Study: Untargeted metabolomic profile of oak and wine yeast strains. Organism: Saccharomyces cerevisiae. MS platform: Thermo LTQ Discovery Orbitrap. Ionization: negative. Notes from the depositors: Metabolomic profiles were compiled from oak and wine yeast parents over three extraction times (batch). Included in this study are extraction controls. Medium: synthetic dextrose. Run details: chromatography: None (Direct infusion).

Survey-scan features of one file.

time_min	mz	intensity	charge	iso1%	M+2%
0.05	699.460	4.6e4	-	-	-
0.06	317.082	2.6e4	-	-	-
0.07	96.961	1.1e7	-	-	-
0.07	307.195	1.1e6	1	12	-
0.07	293.180	6.6e5	1	14	-
0.07	279.164	4.5e5	-	-	-
0.07	111.009	3.1e5	-	-	-
0.07	366.109	2.2e5	-	-	-
0.07	238.892	2.1e5	-	-	-
0.07	118.943	2.0e5	-	-	-
0.07	173.105	1.0e5	-	-	-
0.07	418.956	7.8e4	-	-	-
0.07	360.971	7.3e4	-	-	-
0.07	254.875	6.4e4	-	-	-
0.08	277.024	3.2e5	-	-	-
0.08	178.964	2.9e5	-	-	-
0.08	216.919	2.7e5	-	-	-
0.08	306.077	2.7e5	-	-	-
0.08	379.069	2.0e5	-	-	-
0.08	299.006	1.7e5	-	-	-
0.08	404.044	1.4e5	-	-	-
0.08	190.964	1.0e5	-	-	-
0.08	272.056	9.6e4	-	-	-
0.08	238.985	8.9e4	-	-	-
0.08	208.974	8.1e4	-	-	-
0.08	265.012	5.4e4	-	-	-
0.08	383.115	5.3e4	-	-	-
0.08	184.986	4.0e4	-	-	-
0.09	338.989	2.4e5	-	-	-
0.09	479.069	8.7e4	-	-	-
0.09	156.927	7.2e4	-	-	-
0.09	300.263	4.4e4	-	-	-
0.10	96.961	1.8e7	-	-	-
0.10	369.040	5.6e4	-	-	-
0.10	299.202	3.5e4	-	-	-
0.10	171.007	3.4e4	-	-	-
0.10	678.500	2.8e4	-	-	-
0.10	218.914	4.1e4	-	-	-
0.11	216.910	2.7e6	-	-	-
0.11	265.148	3.2e5	1	16	-
0.11	91.041	8.8e4	-	-	-
0.11	297.244	7.7e4	-	-	-
0.11	197.014	4.9e4	-	-	-
0.11	217.910	4.1e4	-	-	-
0.11	117.037	3.4e4	-	-	-
0.11	456.809	3.3e4	-	-	-
0.11	309.191	3.3e4	-	-	-
0.11	316.971	2.5e4	-	-	-
0.12	79.958	3.0e6	-	-	-
0.12	227.202	2.0e6	1	13	-
0.12	336.860	2.3e5	-	-	-
0.12	218.906	2.0e5	-	-	-
0.12	311.169	1.8e5	1	18	-
0.12	271.228	1.3e5	-	-	-
0.12	97.960	1.2e5	-	-	-
0.12	131.036	9.7e4	-	-	-
0.12	132.997	6.3e4	-	-	-
0.12	195.927	6.2e4	-	-	-
0.12	297.153	5.0e4	-	-	-
0.12	485.784	4.6e4	-	-	-
0.12	115.041	4.4e4	-	-	-
0.12	699.528	4.4e4	-	-	-
0.12	309.175	4.2e4	-	-	-
0.12	338.856	4.0e4	-	-	-
0.12	196.966	3.2e4	-	-	-
0.12	197.113	2.6e4	-	-	-
0.13	98.956	9.3e5	-	-	-
0.13	314.878	1.7e5	-	-	-
0.13	472.783	9.9e4	-	-	-
0.13	280.168	6.4e4	-	-	-
0.13	114.057	4.3e4	-	-	-
0.13	121.030	3.4e4	-	-	-
0.13	134.048	2.9e4	-	-	-
0.13	126.906	2.7e4	-	-	-
0.14	253.218	7.4e5	-	-	-
0.14	281.249	6.2e5	1	20	-
0.14	352.833	4.5e5	-	-	-
0.14	299.260	2.5e5	-	-	-
0.14	339.200	1.2e5	-	-	-
0.14	488.756	1.1e5	-	-	-
0.14	143.047	8.1e4	-	-	-
0.14	450.800	6.3e4	-	-	-
0.14	241.218	5.0e4	-	-	-
0.14	314.865	3.5e4	-	-	-
0.14	316.874	2.8e4	-	-	-
0.15	89.025	9.2e5	-	-	-
0.15	101.025	8.8e5	-	-	-
0.15	113.025	7.7e5	1	5	-
0.15	71.014	5.1e5	-	-	-
0.15	143.036	2.3e5	-	-	-
0.15	330.851	2.0e5	-	-	-
0.15	87.009	1.6e5	-	-	-
0.15	130.088	1.3e5	-	-	-
0.15	234.883	1.0e5	-	-	-
0.15	81.954	9.9e4	-	-	-
0.15	354.830	8.0e4	-	-	-
0.15	164.072	4.8e4	-	-	-
0.15	147.050	2.8e4	-	-	-
0.15	96.961	2.1e7	1	0	1
0.15	78.959	4.4e5	-	-	-
0.15	59.014	3.2e5	-	-	-
0.15	368.807	2.7e5	-	-	-
0.15	223.029	9.4e4	-	-	-
0.15	269.249	8.8e4	-	-	-
0.15	272.090	8.8e4	-	-	-
0.15	88.041	7.3e4	-	-	-
0.15	118.051	6.5e4	-	-	-
0.15	149.046	5.0e4	-	-	-
0.15	504.730	4.6e4	-	-	-
0.15	451.330	4.4e4	-	-	-
0.15	490.753	2.7e4	-	-	-
0.16	194.928	5.4e6	-	-	-
0.16	232.884	2.6e6	-	-	-
0.16	255.233	2.1e6	1	16	-
0.16	196.924	4.3e5	-	-	-
0.16	171.140	3.2e5	-	-	-
0.16	259.023	2.2e5	-	-	-
0.16	325.185	1.9e5	-	-	-
0.16	199.171	1.1e5	-	-	-
0.16	116.072	8.0e4	-	-	-
0.16	196.932	6.0e4	-	-	-
0.16	466.774	5.5e4	-	-	-
0.16	353.201	4.4e4	-	-	-
0.16	73.030	3.6e4	-	-	-
0.16	72.993	3.4e4	-	-	-
0.16	399.843	3.2e4	-	-	-
0.17	194.937	9.9e5	-	-	-
0.17	119.036	3.0e5	-	-	-
0.17	254.221	1.2e5	-	-	-
0.17	276.112	1.0e5	-	-	-
0.17	370.804	7.2e4	-	-	-
0.17	269.213	4.8e4	-	-	-
0.17	367.217	4.0e4	-	-	-
0.17	233.884	3.9e4	-	-	-
0.17	266.959	2.7e4	-	-	-
0.17	199.002	2.6e4	-	-	-
0.18	234.879	1.4e5	-	-	-
0.18	95.014	1.0e5	-	-	-
0.18	102.028	4.9e4	-	-	-
0.18	83.014	4.8e4	-	-	-
0.18	783.607	4.4e4	-	-	-
0.18	280.986	4.3e4	-	-	-
0.18	241.012	3.0e4	-	-	-
0.19	285.010	1.5e5	-	-	-
0.20	390.790	8.6e4	-	-	-
0.20	378.073	5.6e4	-	-	-
0.20	221.013	5.0e4	-	-	-
0.20	191.020	4.0e4	-	-	-
0.20	310.012	2.9e4	-	-	-
0.21	161.046	4.0e5	1	10	-
0.21	111.009	3.2e5	-	-	-
0.21	128.036	3.2e5	-	-	-
0.21	232.893	2.5e5	-	-	-
0.21	85.030	2.2e5	-	-	-
0.21	379.070	2.1e5	-	-	-
0.21	254.866	2.0e5	-	-	-
0.21	270.840	1.7e5	-	-	-
0.21	206.938	1.4e5	-	-	-
0.21	495.043	1.3e5	-	-	-
0.21	118.981	1.2e5	-	-	-
0.21	393.085	1.2e5	-	-	-
0.21	272.056	1.1e5	-	-	-
0.21	174.938	1.1e5	-	-	-
0.21	174.947	9.2e4	-	-	-
0.21	127.052	8.7e4	-	-	-
0.21	148.992	7.2e4	-	-	-
0.21	194.947	7.1e4	-	-	-
0.21	344.033	3.9e4	-	-	-
0.22	277.024	7.4e5	1	7	-
0.22	434.930	1.2e5	-	-	-
0.22	254.959	1.0e5	-	-	-
0.22	125.025	9.9e4	-	-	-
0.22	376.945	6.4e4	-	-	-
0.22	680.356	2.9e4	-	-	-
0.23	775.467	4.8e4	-	-	-
0.23	363.112	4.2e4	-	-	-
0.23	129.020	4.1e4	-	-	-
0.23	196.969	3.2e4	-	-	-
0.23	66.085	2.1e4	-	-	-
0.23	277.034	5.4e5	-	-	-
0.23	174.089	3.4e5	-	-	-
0.23	102.057	2.5e5	-	-	-
0.23	314.980	2.2e5	-	-	-
0.23	134.917	1.9e5	-	-	-
0.23	224.948	1.4e5	-	-	-
0.23	450.903	1.3e5	-	-	-
0.23	354.153	9.4e4	-	-	-
0.23	168.028	7.2e4	-	-	-
0.23	321.064	6.9e4	-	-	-
0.23	139.008	6.1e4	-	-	-
0.23	352.936	5.7e4	-	-	-
0.23	108.997	5.7e4	-	-	-
0.23	195.908	5.6e4	-	-	-
0.23	335.080	4.4e4	-	-	-
0.24	145.062	1.1e6	1	6	-
0.24	146.046	9.2e5	-	-	-
0.24	325.126	2.4e5	1	13	-
0.24	132.031	2.2e5	-	-	-
0.24	168.991	1.6e5	-	-	-
0.24	156.991	9.7e4	-	-	-
0.24	154.063	8.9e4	-	-	-
0.24	184.002	8.5e4	-	-	-
0.24	228.920	8.2e4	-	-	-
0.24	326.110	6.8e4	-	-	-
0.24	215.033	5.1e4	-	-	-
0.24	183.018	4.6e4	-	-	-
0.24	302.968	3.3e4	-	-	-
0.24	318.951	2.5e4	-	-	-
0.25	367.106	3.4e6	1	10	2
0.25	366.110	8.0e5	-	-	-
0.25	247.064	3.3e5	-	-	-
0.25	307.085	2.3e5	-	-	-
0.25	187.042	1.3e5	-	-	-
0.25	283.030	1.0e5	-	-	-
0.25	205.053	1.0e5	-	-	-
0.25	292.822	9.4e4	-	-	-
0.25	157.032	6.2e4	-	-	-
0.25	174.078	5.7e4	-	-	-
0.25	472.884	5.2e4	-	-	-
0.25	306.089	4.9e4	-	-	-
0.25	439.275	4.6e4	-	-	-
0.25	308.796	4.4e4	-	-	-
0.25	127.021	2.7e4	-	-	-
0.26	104.036	5.3e4	-	-	-
0.26	85.011	3.9e4	-	-	-
0.26	169.032	3.3e4	-	-	-
0.27	179.057	9.4e5	1	8	-
0.27	359.120	4.5e5	1	12	-
0.27	141.018	9.3e4	-	-	-
0.27	153.018	5.7e4	-	-	-
0.27	244.894	4.7e4	-	-	-
0.28	131.083	3.8e5	-	-	-
0.28	336.962	7.9e4	-	-	-
0.28	311.146	5.5e4	-	-	-
0.28	216.125	4.9e4	-	-	-
0.28	217.012	4.8e4	-	-	-
0.28	485.787	4.0e4	-	-	-
0.28	173.094	3.0e4	-	-	-
0.28	167.044	3.7e4	-	-	-
0.28	383.066	3.5e4	-	-	-
0.30	66.085	2.1e4	-	-	-
0.31	268.860	5.4e4	-	-	-
0.31	251.098	5.0e4	-	-	-
0.31	256.855	3.7e4	-	-	-
0.31	361.008	3.7e4	-	-	-
0.31	190.884	2.2e4	-	-	-
0.32	346.837	3.8e4	-	-	-
0.32	304.849	3.3e4	-	-	-
0.33	281.108	8.3e4	-	-	-
0.33	184.002	3.7e4	-	-	-
0.35	252.886	5.5e4	-	-	-
0.36	290.842	4.8e4	-	-	-
0.36	156.945	3.6e4	-	-	-
0.37	94.981	2.6e6	-	-	-
0.37	236.861	2.2e5	-	-	-
0.37	248.870	3.3e4	-	-	-
0.37	159.007	1.4e5	-	-	-
0.37	270.849	8.7e4	-	-	-
0.39	150.948	7.2e4	-	-	-
0.40	198.906	8.1e4	-	-	-
0.40	211.061	7.0e4	-	-	-
0.41	173.105	2.2e5	-	-	-
0.41	318.901	7.2e4	-	-	-
0.41	145.099	6.7e4	-	-	-
0.41	196.963	6.6e4	-	-	-
0.41	278.852	3.0e4	-	-	-
0.41	220.888	7.1e5	-	-	-
0.41	342.826	1.9e5	-	-	-
0.41	276.854	1.3e5	-	-	-
0.41	358.800	7.4e4	-	-	-
0.41	147.068	5.1e4	-	-	-
0.41	132.937	4.1e4	-	-	-
0.41	348.826	3.7e4	-	-	-
0.41	116.963	3.3e4	-	-	-
0.41	279.002	3.2e4	-	-	-
0.41	66.085	2.6e4	-	-	-
0.42	336.818	4.9e4	-	-	-
0.45	160.950	1.9e5	-	-	-
0.45	157.064	1.6e5	-	-	-
0.45	230.950	6.5e4	-	-	-
0.45	87.561	2.4e4	-	-	-
0.45	354.832	6.2e4	-	-	-
0.45	308.928	5.1e4	-	-	-
0.45	154.916	5.1e4	-	-	-
0.45	188.903	3.9e4	-	-	-
0.46	238.860	4.8e4	-	-	-
0.46	327.302	4.7e4	-	-	-
0.46	332.999	4.1e4	-	-	-
0.46	78.967	3.9e4	-	-	-
0.48	317.052	3.7e4	-	-	-
0.49	94.981	3.0e6	-	-	-
0.49	116.960	2.0e5	-	-	-
0.49	320.844	1.1e5	-	-	-
0.49	222.886	1.0e5	-	-	-
0.49	311.296	6.4e4	-	-	-
0.49	60.993	5.9e4	-	-	-
0.49	220.981	3.9e4	-	-	-
0.49	145.105	2.5e4	-	-	-
0.50	235.041	3.6e4	-	-	-
0.52	195.910	4.9e4	-	-	-
0.52	248.870	3.7e4	-	-	-
0.52	439.275	2.9e4	-	-	-
0.52	66.085	2.3e4	-	-	-
0.53	59.050	1.3e5	-	-	-
0.53	382.819	5.8e4	-	-	-
0.54	485.783	4.5e4	-	-	-
0.54	118.943	2.5e4	-	-	-
0.55	680.376	3.8e4	-	-	-
0.56	262.878	4.8e4	-	-	-
0.57	699.462	3.6e4	-	-	-
0.58	783.600	3.5e4	-	-	-
0.60	188.903	3.4e4	-	-	-
0.61	317.025	4.3e4	-	-	-
0.61	60.993	3.9e4	-	-	-
0.61	101.061	3.0e4	-	-	-
0.61	316.575	2.2e4	-	-	-
0.62	75.963	3.0e4	-	-	-
0.62	199.171	2.2e4	-	-	-
0.63	292.892	2.9e4	-	-	-
0.63	352.225	2.4e4	-	-	-
0.64	360.839	4.1e4	-	-	-
0.64	132.937	2.8e4	-	-	-
0.66	279.164	3.9e4	-	-	-
0.67	382.818	3.6e4	-	-	-
0.69	274.882	2.8e4	-	-	-
0.70	195.905	4.4e4	-	-	-
